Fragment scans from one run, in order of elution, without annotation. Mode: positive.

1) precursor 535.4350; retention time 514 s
Major, 25-100%: 69.0707, 81.0706, 93.0705, 95.0863, 105.0704, 107.0861, 109.1019, 119.0861, 121.1014, 123.1173, 133.1008, 135.1174, 145.1018, 147.1173, 159.1169, 535.4381
Moderate, 5-25%: 67.0550, 131.0858, 149.1325, 157.1015, 161.1333, 175.1490

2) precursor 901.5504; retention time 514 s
Major, 25-100%: 545.2190, 546.2221, 573.2138
Moderate, 5-25%: 499.2132, 500.2198, 501.2308, 502.2346, 517.2230, 518.2305, 527.2090, 528.2119, 529.2241, 530.2274, 547.2265, 555.2025, 574.2167, 605.2400, 606.2427
Minor, 0-5%: 69.0705, 486.2048, 514.1995, 556.2061

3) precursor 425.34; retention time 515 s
Major, 25-100%: 57.0708, 69.0707, 81.0706, 83.0863, 95.0862, 107.0863, 109.1018, 119.0859, 121.1017, 123.1175, 133.1016, 135.1172, 137.1333, 147.1172, 149.1329, 161.1330
Moderate, 5-25%: 55.0551, 93.0707, 163.1483, 175.1484, 189.1647, 191.1800

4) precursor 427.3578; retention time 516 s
Major, 25-100%: 55.0550, 69.0706, 83.0861
Moderate, 5-25%: 57.0707, 71.0861, 81.0705, 95.0860, 97.1017, 107.0860, 109.1015, 409.3470, 427.3577
Minor, 0-5%: 84.0893, 121.1013, 123.1172, 133.1016, 135.1167, 147.1174, 149.1328, 157.1015, 159.1170, 175.1115

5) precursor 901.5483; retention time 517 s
Major, 25-100%: 545.2186, 573.2132
Moderate, 5-25%: 64.0480, 499.2131, 501.2296, 517.2236, 527.2083, 529.2236, 546.2220, 555.2025, 574.2162, 605.2395
Minor, 0-5%: 69.0704, 486.2040, 500.2216, 502.2306, 514.2018, 518.2321, 528.2109, 530.2264, 535.2358, 623.2508

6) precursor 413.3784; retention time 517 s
Major, 25-100%: 64.0567, 69.0704, 81.0703, 83.0860, 93.0702, 95.0858, 105.0700, 107.0858, 109.1014, 121.1013, 133.1011, 135.1166, 147.1167, 159.1169, 161.1325, 173.1323, 199.1480, 213.1640, 395.3684
Moderate, 5-25%: 71.0861, 119.0858, 145.1011

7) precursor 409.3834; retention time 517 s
Major, 25-100%: 81.0704, 95.0859, 107.0857, 109.1014, 121.1013, 123.1170, 135.1168, 137.1324, 147.1169, 149.1325, 163.1481, 191.1792
Moderate, 5-25%: 69.0704, 83.0860, 93.0703, 97.1015, 119.0858, 133.1012, 161.1324, 189.1638, 203.1788, 217.1948

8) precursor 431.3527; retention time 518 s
Major, 25-100%: 57.0706, 71.0861, 151.0756, 165.0910, 167.0703, 311.2946
Moderate, 5-25%: 55.0551, 69.0705, 81.0704, 83.0860, 85.1017, 95.0858, 97.1016, 109.1015, 165.0546, 166.0943, 177.0909, 189.0910, 193.0859, 203.1070, 207.1017, 312.2975

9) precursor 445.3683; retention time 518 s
Major, 25-100%: 57.0706, 69.0705, 71.0862, 81.0704, 83.0860, 85.1018, 95.0861, 97.1016, 109.1016, 137.0598, 151.0754, 165.0910
Moderate, 5-25%: 55.0550, 107.0859, 119.0858, 139.0752, 147.1172, 175.1115, 177.0906, 203.1063, 399.3621, 417.3722

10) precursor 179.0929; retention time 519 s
Major, 25-100%: 95.0608, 137.0822
Moderate, 5-25%: 56.0139, 63.9104, 97.0401, 105.0699, 110.0717, 120.0562, 136.0871, 179.0932
Minor, 0-5%: 68.0500, 81.0704, 96.0560, 97.0764, 107.0857, 121.1014, 133.1013, 138.0857, 138.1026, 161.0820, 161.1322, 162.1022

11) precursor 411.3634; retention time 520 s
Major, 25-100%: 57.0708, 69.0706, 71.0863, 81.0706, 83.0863, 93.0704, 95.0861, 97.1016, 105.0704, 107.0862, 109.1016, 119.0859, 121.1015, 123.1173, 133.1014, 135.1172, 145.1014, 147.1171, 157.1012, 159.1169, 411.3642
Moderate, 5-25%: 131.0859

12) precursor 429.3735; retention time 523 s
Major, 25-100%: 57.0706, 69.0705, 71.0861, 81.0704, 83.0859, 85.1017, 95.0859, 109.1014, 135.1169, 157.1011, 159.1168, 165.0910, 175.1116, 393.3519, 411.3624, 429.3716
Moderate, 5-25%: 97.1015, 107.0858, 123.1169, 147.1165, 163.1115, 173.1325

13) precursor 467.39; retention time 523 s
Major, 25-100%: 69.0705, 81.0703, 89.0600, 93.0702, 95.0858, 107.0857, 109.1014, 119.0857, 121.1011, 123.1167, 133.1010, 135.1167, 137.1320, 147.1168, 149.1321, 159.1166, 161.1322, 163.1476, 175.1480, 187.1483, 189.1639, 257.2258

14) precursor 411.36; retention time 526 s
Major, 25-100%: 57.0705, 69.0703, 71.0860, 81.0703, 83.0858, 93.0700, 95.0857, 97.1013, 105.0701, 107.0858, 109.1013, 121.1013, 133.1006, 135.1166, 145.1005, 147.1165, 157.1008, 159.1165, 173.1320, 175.1116, 393.3521, 411.3611

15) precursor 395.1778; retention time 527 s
Major, 25-100%: 98.0973, 311.1188
Moderate, 5-25%: 182.1549
Minor, 0-5%: 57.0708, 69.0708, 81.0707, 89.0605, 93.0707, 95.0865, 96.0816, 99.1006, 107.0864, 109.1019, 121.1021, 135.1174, 145.1020, 147.1176, 159.1180, 173.1342, 294.0909, 312.1227, 395.1777

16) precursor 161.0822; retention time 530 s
Major, 25-100%: 93.0452, 105.0702, 120.0558, 121.0638, 161.0824
Moderate, 5-25%: 68.0500, 79.0296, 81.0703, 95.0608, 107.0606, 119.0607, 119.0855, 133.0638, 133.1011, 134.0714, 138.0665
Minor, 0-5%: 54.0345, 80.0373, 92.0499, 96.0450, 135.0669, 159.0662

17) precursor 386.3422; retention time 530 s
Major, 25-100%: 142.1227, 358.3465, 386.3419
Moderate, 5-25%: 81.0703, 95.0860, 97.1015, 107.0857, 109.1016, 121.1014, 123.1168, 135.1169, 149.1322, 286.2527, 356.3316
Minor, 0-5%: 69.0703, 100.1127, 145.1012, 147.1172, 163.1482, 175.1478, 357.3345, 359.3506

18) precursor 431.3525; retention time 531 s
Major, 25-100%: 57.0706, 69.0705, 71.0861, 151.0753, 165.0911, 167.0701
Moderate, 5-25%: 55.0550, 64.0361, 64.0399, 81.0704, 83.0860, 85.1017, 95.0858, 97.1015, 109.1015, 164.0827, 165.0547, 166.0948, 179.0708, 189.0910, 193.0863, 207.1010

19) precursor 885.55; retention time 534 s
Major, 25-100%: 547.2340
Moderate, 5-25%: 63.9664, 548.2371, 607.2554
Minor, 0-5%: 69.0704, 81.0704, 107.0860, 473.1955, 475.2120, 519.2404, 579.2613, 606.2454, 608.2537

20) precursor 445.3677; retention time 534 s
Major, 25-100%: 55.0548, 57.0705, 69.0705, 71.0861, 81.0704, 83.0860, 93.0704, 95.0859, 97.1015, 107.0858, 109.1014, 135.1167, 137.0595, 139.0754, 149.1322, 151.0753, 163.1476, 165.0906, 177.0908, 179.0700, 203.1061
Moderate, 5-25%: 121.1010

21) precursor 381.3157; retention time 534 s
Major, 25-100%: 81.0704, 93.0702, 95.0860, 107.0858, 109.1015, 121.1015, 133.1012, 135.1166, 149.1330, 161.1324, 163.1481, 187.1478, 269.2262, 381.3146
Moderate, 5-25%: 105.0701, 145.1016, 147.1169, 159.1167, 173.1326, 175.1483, 189.1638, 201.1639

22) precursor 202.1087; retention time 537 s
Major, 25-100%: 161.0820
Moderate, 5-25%: 93.0450, 120.0557, 179.0923, 202.1091
Minor, 0-5%: 68.0499, 79.0297, 95.0607, 105.0703, 119.0606, 121.0641, 133.1013, 134.0711, 145.1005, 147.1169, 159.1167, 161.1327, 162.0872, 175.0977

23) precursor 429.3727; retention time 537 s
Major, 25-100%: 165.0909
Moderate, 5-25%: 57.0706, 69.0704, 71.0861, 81.0703, 83.0859, 85.1016, 95.0858, 97.1015, 107.0858, 109.1015, 121.1014, 123.1169, 149.0960, 159.1170, 163.1116, 164.0829, 166.0944, 175.1116, 177.0911, 191.1062, 205.1223

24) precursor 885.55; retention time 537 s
Major, 25-100%: 547.2338
Moderate, 5-25%: 475.2118, 548.2375, 607.2549, 608.2607
Minor, 0-5%: 69.0703, 95.0858, 502.2325, 518.2308, 519.2394, 575.2291, 579.2617, 606.2468

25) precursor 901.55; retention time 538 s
Major, 25-100%: 545.2189, 573.2133
Moderate, 5-25%: 69.0705, 475.2105, 491.2080, 499.2135, 501.2315, 517.2234, 518.2312, 527.2079, 529.2238, 530.2245, 535.2360, 546.2215, 555.2024, 563.2240, 564.2342, 574.2153, 577.2478, 591.2211, 605.2404, 623.2555

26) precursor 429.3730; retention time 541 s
Major, 25-100%: 165.0909
Moderate, 5-25%: 57.0706, 71.0861, 85.1016, 95.0859, 149.0961, 163.1117, 166.0943, 177.0909, 191.1065, 205.1222
Minor, 0-5%: 69.0704, 81.0704, 83.0860, 97.1014, 109.1017, 137.0961, 175.1116, 177.1270, 179.1064, 187.1121, 219.1379

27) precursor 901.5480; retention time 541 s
Major, 25-100%: 545.2189, 573.2136
Moderate, 5-25%: 69.0705, 499.2131, 501.2308, 517.2245, 518.2313, 527.2086, 529.2239, 535.2371, 546.2217, 555.2032, 563.2283, 564.2378, 574.2165, 591.2232, 605.2400, 623.2503
Minor, 0-5%: 491.2046, 530.2272, 577.2461, 606.2446

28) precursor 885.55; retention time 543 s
Major, 25-100%: 547.2346, 548.2403, 607.2557
Moderate, 5-25%: 446.2467, 475.2107, 501.2296, 502.2363, 503.2458, 549.2483, 606.2484, 608.2594
Minor, 0-5%: 81.0705, 95.0859, 487.2133, 519.2437, 530.2316, 531.2372, 534.2258, 551.2617, 561.2473, 575.2260, 589.2397

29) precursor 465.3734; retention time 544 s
Major, 25-100%: 81.0704, 89.0601, 93.0703, 95.0859, 107.0858, 109.1014, 119.0857, 121.1014, 123.1167, 133.1013, 135.1169, 149.1326, 159.1169, 161.1325, 163.1480, 173.1322, 175.1478, 177.1638, 187.1481, 229.1953, 243.2108, 269.2259

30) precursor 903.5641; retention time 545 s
Major, 25-100%: 503.2445, 546.2216, 565.2440, 581.2760
Moderate, 5-25%: 494.2695, 500.2176, 502.2340, 507.2387, 521.2562, 529.2187, 530.2259, 545.2180, 547.2257, 566.2458, 573.2135, 574.2167, 575.2184, 580.2690, 582.2789, 606.2449, 607.2518, 625.2651

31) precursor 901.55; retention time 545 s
Major, 25-100%: 545.2184, 573.2130
Moderate, 5-25%: 69.0704, 499.2128, 501.2307, 517.2236, 518.2300, 527.2084, 529.2238, 530.2269, 535.2366, 546.2214, 555.2035, 563.2269, 564.2347, 574.2159, 577.2444, 591.2241, 605.2389, 623.2493
Minor, 0-5%: 83.0861, 606.2418

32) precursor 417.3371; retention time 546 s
Major, 25-100%: 151.0755, 153.0547
Moderate, 5-25%: 57.0706, 69.0705, 71.0862, 81.0704, 83.0861, 85.1017, 95.0860, 97.1015, 137.0598, 150.0675, 163.0754, 167.0705, 175.0755, 179.0704, 189.0911, 191.1066, 193.0861
Minor, 0-5%: 55.0550, 161.0596, 165.0547

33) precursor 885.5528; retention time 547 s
Major, 25-100%: 547.2341, 548.2401, 607.2551
Moderate, 5-25%: 446.2473, 475.2055, 501.2278, 502.2354, 503.2444, 534.2261, 606.2439, 608.2589
Minor, 0-5%: 64.0955, 81.0703, 95.0861, 121.1011, 490.2338, 519.2365, 531.2378, 549.2471, 575.2255, 579.2603, 589.2418

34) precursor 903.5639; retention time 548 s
Major, 25-100%: 503.2444, 521.2560, 546.2209, 565.2431, 581.2764
Moderate, 5-25%: 69.0704, 494.2678, 504.2453, 507.2406, 518.2247, 537.2488, 538.2562, 545.2178, 547.2256, 566.2460, 573.2122, 574.2162, 580.2654, 582.2808, 606.2419, 607.2480, 625.2629

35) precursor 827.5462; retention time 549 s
Major, 25-100%: 521.2545, 548.2414, 549.2495
Moderate, 5-25%: 69.0703, 461.1921, 475.2115, 476.2179, 493.2607, 503.2428, 522.2562, 550.2518
Minor, 0-5%: 81.0702, 83.0859, 95.0858, 101.0712, 107.0857, 109.1013, 447.2170, 448.2224, 521.1760, 547.2312, 799.5500

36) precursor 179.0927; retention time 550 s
Major, 25-100%: 56.0138, 95.0607, 137.0821
Moderate, 5-25%: 64.0971, 68.0502, 96.0558, 97.0398, 97.0761, 110.0715, 136.0866, 138.1025, 161.0819, 162.1021, 179.0930
Minor, 0-5%: 64.0934, 105.0698, 112.0870, 120.0557, 122.0717, 137.1065, 138.0855, 161.1318

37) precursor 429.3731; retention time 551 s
Major, 25-100%: 165.0909
Moderate, 5-25%: 57.0706, 64.0163, 71.0861, 81.0704, 83.0860, 85.1015, 95.0858, 149.0959, 163.1115, 164.0830, 166.0941, 175.1118, 177.0908, 191.1064, 205.1222
Minor, 0-5%: 69.0705, 97.1017, 109.1014, 173.1324, 187.1118, 219.1366

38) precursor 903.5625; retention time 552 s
Major, 25-100%: 503.2437, 521.2542, 537.2504, 538.2566, 565.2436
Moderate, 5-25%: 451.2123, 465.2278, 466.2334, 493.2638, 494.2681, 504.2469, 522.2579, 533.2567, 539.2607, 547.2331, 548.2390, 566.2482, 581.2757, 593.2773, 606.2448, 607.2521, 625.2654

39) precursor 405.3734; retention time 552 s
Major, 25-100%: 57.0706, 71.0861, 93.0703, 95.0859, 111.0807, 139.0754, 153.0909, 167.1067, 181.1223, 195.1380, 405.3732
Moderate, 5-25%: 64.0074, 67.0549, 85.1016, 107.0860, 127.0754, 157.0862, 209.1536, 223.1693, 237.1846, 265.2161, 279.2332

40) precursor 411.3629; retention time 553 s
Major, 25-100%: 81.0703, 411.3620
Moderate, 5-25%: 57.0705, 69.0704, 71.0861, 85.1016, 95.0858, 97.1016, 107.0494, 107.0857, 109.1014, 121.1012, 135.1167, 157.1009, 163.1480
Minor, 0-5%: 83.0859, 93.0703, 123.1170, 145.1012, 149.1325, 159.1165, 393.3539

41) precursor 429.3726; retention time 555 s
Major, 25-100%: 165.0909
Moderate, 5-25%: 57.0706, 69.0705, 71.0861, 81.0703, 85.1015, 95.0858, 149.0961, 163.1116, 164.0830, 166.0947, 177.0911, 191.1066, 205.1223, 219.1373, 311.2945
Minor, 0-5%: 83.0860, 109.1012, 159.1163, 175.1118, 187.1119, 201.1273

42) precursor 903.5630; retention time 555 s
Major, 25-100%: 503.2436, 521.2546, 537.2493, 538.2565, 565.2441
Moderate, 5-25%: 465.2278, 466.2340, 477.2672, 493.2617, 494.2660, 504.2477, 522.2595, 523.2332, 539.2606, 547.2336, 548.2394, 566.2482, 579.2602, 581.2753, 606.2464, 607.2542, 625.2648

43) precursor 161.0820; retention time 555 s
Major, 25-100%: 93.0450, 120.0556, 121.0638, 161.0821
Moderate, 5-25%: 68.0500, 79.0295, 80.0374, 95.0607, 96.0447, 105.0701, 107.0604, 119.0606, 119.0856, 133.1009, 134.0712, 138.0662
Minor, 0-5%: 54.0344, 67.0298, 92.0497, 108.0557, 111.0555, 133.0634

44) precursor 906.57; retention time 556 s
Major, 25-100%: 504.2471, 505.2505, 522.2582, 538.2544, 539.2584, 540.2633, 566.2470, 567.2509
Moderate, 5-25%: 466.2326, 467.2359, 494.2674, 495.2681, 503.2432, 521.2540, 523.2613, 537.2492, 541.2662, 548.2379, 549.2407, 565.2438, 568.2543, 608.2554

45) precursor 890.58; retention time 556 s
Major, 25-100%: 486.2389, 504.2487, 505.2521, 516.2476, 517.2519, 531.2398, 532.2433, 533.2467, 550.2526, 551.2573, 560.2382, 561.2413, 592.2642, 593.2672
Moderate, 5-25%: 485.2333, 487.2454, 503.2443, 515.2413, 534.2495, 549.2473, 559.2347, 611.2794

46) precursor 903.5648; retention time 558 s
Major, 25-100%: 503.2446, 521.2550, 537.2502, 538.2572, 565.2450
Moderate, 5-25%: 451.2131, 465.2287, 466.2368, 477.2700, 492.2061, 493.2635, 494.2664, 504.2480, 522.2588, 539.2603, 547.2344, 548.2371, 566.2491, 579.2603, 581.2766, 607.2552, 625.2673

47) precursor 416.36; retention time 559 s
Major, 25-100%: 150.0675, 151.0753, 191.1066
Moderate, 5-25%: 57.0706, 152.0796, 177.0909, 416.3647
Minor, 0-5%: 69.0705, 71.0861, 81.0703, 83.0860, 85.1016, 95.0859, 122.0727, 135.0805, 149.0962, 163.0752, 164.0830, 165.0910, 178.0944, 192.1099, 205.1221

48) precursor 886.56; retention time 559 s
Major, 25-100%: 503.2444, 515.2444, 531.2394, 559.2339, 591.2601
Moderate, 5-25%: 459.2168, 475.2100, 485.2338, 486.2031, 513.2289, 521.2598, 541.2233, 547.2335, 548.2407, 549.2496, 609.2708
Minor, 0-5%: 477.2235, 502.2368, 536.2410, 550.2569, 579.2607, 607.2548

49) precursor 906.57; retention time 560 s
Major, 25-100%: 503.2432, 504.2476, 505.2510, 522.2584, 538.2547, 539.2589, 540.2632, 566.2480, 567.2529
Moderate, 5-25%: 466.2330, 467.2372, 494.2711, 495.2690, 521.2532, 523.2619, 537.2499, 541.2669, 548.2373, 549.2411, 565.2448, 568.2574, 627.2778

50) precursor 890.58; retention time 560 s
Major, 25-100%: 486.2385, 504.2478, 505.2513, 516.2471, 517.2509, 531.2393, 532.2424, 533.2458, 550.2525, 551.2561, 560.2372, 561.2402, 592.2631, 593.2661
Moderate, 5-25%: 485.2335, 487.2451, 503.2433, 515.2410, 534.2487, 549.2477, 559.2335, 611.2752

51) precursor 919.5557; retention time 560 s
Major, 25-100%: 69.0705, 267.1488, 475.2155, 476.2176, 503.2479, 517.2244, 519.2418, 535.2349, 536.2409, 537.2511, 547.2340, 551.2708, 552.2715, 553.2460, 563.2288, 579.2629, 581.2393, 591.2219, 598.2390, 607.2565, 613.2651, 641.2604

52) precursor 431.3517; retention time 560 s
Major, 25-100%: 57.0706, 71.0861, 151.0754, 167.0702
Moderate, 5-25%: 69.0705, 81.0703, 83.0859, 85.1017, 95.0858, 97.1015, 109.1013, 137.0597, 165.0546, 165.0909, 175.0753, 179.0700, 189.0908, 193.0859, 203.1065, 207.1015, 217.1218, 416.2034

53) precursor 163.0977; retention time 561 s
Major, 25-100%: 54.0346, 81.0452, 122.0715, 136.0869, 163.0978
Moderate, 5-25%: 80.0374, 95.0609, 97.0763, 121.0639
Minor, 0-5%: 55.0378, 68.0501, 82.0486, 82.0530, 83.0610, 107.0607, 113.9643, 121.0761, 123.0792, 131.0493, 137.0904, 140.0818, 146.0717

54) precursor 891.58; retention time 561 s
Major, 25-100%: 487.2427, 504.2481, 505.2511, 516.2469, 517.2511, 532.2430, 533.2461, 534.2491, 551.2559, 560.2380, 561.2410, 562.2434, 593.2670, 594.2695
Moderate, 5-25%: 486.2382, 488.2514, 506.2545, 518.2546, 531.2393, 550.2514, 552.2599, 592.2642

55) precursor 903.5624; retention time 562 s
Major, 25-100%: 503.2448, 521.2556, 537.2504, 538.2576, 547.2344, 565.2451
Moderate, 5-25%: 465.2287, 466.2352, 477.2683, 491.2033, 492.2090, 493.2657, 494.2668, 504.2476, 522.2604, 539.2616, 548.2377, 566.2486, 579.2640, 581.2804, 607.2538, 625.2639

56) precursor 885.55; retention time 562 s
Major, 25-100%: 503.2445, 547.2344, 579.2606, 607.2553
Moderate, 5-25%: 475.2096, 477.2214, 491.2049, 501.2287, 502.2379, 519.2400, 521.2611, 531.2394, 534.2264, 535.2791, 548.2411, 549.2499
Minor, 0-5%: 420.2307, 487.2092, 492.2546, 520.2482, 529.2239, 589.2456

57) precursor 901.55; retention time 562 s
Major, 25-100%: 491.2027, 503.2475, 519.2402, 565.2452
Moderate, 5-25%: 69.0705, 475.2080, 492.2137, 499.2137, 501.2313, 505.2234, 517.2250, 518.2328, 521.2629, 527.2072, 529.2244, 535.2401, 536.2437, 537.2543, 547.2357, 563.2291, 564.2371, 623.2509

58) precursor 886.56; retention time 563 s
Major, 25-100%: 503.2446, 515.2446, 531.2395, 549.2498, 559.2341, 591.2603
Moderate, 5-25%: 459.2167, 475.2105, 477.2253, 485.2338, 486.2034, 502.2357, 521.2602, 541.2237, 547.2339, 548.2404, 579.2606, 607.2552, 609.2708
Minor, 0-5%: 501.2286, 513.2289, 608.2616

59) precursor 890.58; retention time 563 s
Major, 25-100%: 486.2380, 504.2477, 505.2511, 516.2477, 517.2510, 531.2396, 532.2426, 533.2455, 550.2522, 551.2568, 560.2374, 561.2404, 592.2634, 593.2665
Moderate, 5-25%: 485.2330, 487.2455, 503.2433, 515.2421, 534.2496, 549.2471, 559.2346, 610.2730

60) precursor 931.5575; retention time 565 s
Major, 25-100%: 503.2467, 531.2405, 547.2349, 575.2302, 607.2555
Moderate, 5-25%: 475.2060, 501.2302, 504.2517, 519.2414, 520.2490, 529.2254, 537.2535, 538.2583, 548.2394, 557.2198, 565.2460, 576.2330, 579.2628, 603.2257, 606.2495, 608.2601, 635.2508

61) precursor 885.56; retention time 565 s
Major, 25-100%: 503.2451, 547.2350, 579.2613, 607.2561
Moderate, 5-25%: 475.2107, 491.2054, 501.2295, 502.2385, 519.2403, 521.2610, 531.2396, 534.2269, 535.2797, 548.2418, 549.2505
Minor, 0-5%: 420.2309, 477.2217, 487.2099, 492.2565, 520.2479, 529.2245, 589.2456

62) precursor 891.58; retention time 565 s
Major, 25-100%: 487.2437, 505.2520, 516.2475, 517.2516, 532.2431, 533.2464, 534.2492, 551.2562, 560.2377, 561.2411, 562.2438, 593.2672, 594.2700
Moderate, 5-25%: 486.2379, 504.2476, 506.2560, 518.2548, 531.2401, 535.2521, 550.2512, 552.2600, 592.2636

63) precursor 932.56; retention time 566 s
Major, 25-100%: 501.2290, 503.2479, 547.2338, 548.2374, 575.2288, 607.2548
Moderate, 5-25%: 475.2058, 502.2398, 504.2508, 519.2401, 520.2456, 531.2395, 532.2427, 537.2506, 538.2555, 557.2177, 565.2444, 576.2313, 579.2610, 608.2582, 635.2494, 636.2534

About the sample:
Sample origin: Euphorbiaceae
Acquired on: Q-Exactive Plus
Preparation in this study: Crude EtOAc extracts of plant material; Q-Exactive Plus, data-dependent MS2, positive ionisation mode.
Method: Q-Exactive Plus, ddMS2, positive mode
Material: plant crude extract
Extract: ethyl acetate
Setting: New Caledonia
Data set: New Caledonian Euphorbiaceae part1
Keywords: euphorbiaceae, new-caledonia
Repository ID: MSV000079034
